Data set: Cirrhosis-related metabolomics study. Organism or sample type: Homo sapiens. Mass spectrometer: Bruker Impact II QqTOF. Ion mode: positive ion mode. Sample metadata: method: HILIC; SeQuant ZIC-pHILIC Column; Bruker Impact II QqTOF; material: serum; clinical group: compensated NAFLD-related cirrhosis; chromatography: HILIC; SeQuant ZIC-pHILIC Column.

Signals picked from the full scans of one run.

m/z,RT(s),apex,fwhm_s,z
133.105,1931,5.2e2,8,-
199.132,1931,4.7e2,13,-
123.083,1934,5.3e2,10,-
152.084,1934,5.2e2,7,-
128.027,1934,5.0e2,10,-
227.200,1934,4.9e2,7,-
110.060,1934,4.4e2,10,-
244.191,1937,6.9e2,24,-
251.186,1937,4.6e2,15,-
185.154,1938,6.3e2,50,-
376.343,1938,5.8e2,19,-
154.062,1939,8.1e2,58,-
141.092,1940,4.6e2,20,-
313.273,1940,4.1e2,14,-
227.201,1941,7.1e2,10,-
239.149,1941,6.0e2,21,-
100.075,1941,5.9e2,10,-
141.115,1941,7.4e2,15,-
152.082,1942,4.6e2,7,-
628.377,1943,7.1e2,26,-
172.134,1943,6.6e2,41,-
696.924,1943,6.1e2,72,-
345.205,1944,6.7e2,22,-
325.310,1945,1.1e3,119,-
128.082,1945,6.4e2,7,-
347.197,1945,8.4e2,66,-
251.185,1947,6.2e2,11,-
314.147,1947,5.9e2,6,-
227.165,1947,7.0e2,14,-
279.228,1947,5.9e2,9,-
342.302,1947,5.4e2,27,-
181.122,1947,4.7e2,6,-
283.226,1948,8.8e2,139,-
73.065,1948,7.6e2,21,-
391.286,1948,5.9e2,5,-
241.217,1949,7.4e2,30,-
311.257,1950,6.9e2,60,-
166.099,1950,6.1e2,5,-
216.123,1950,5.4e2,5,-
213.185,1950,4.9e2,15,-
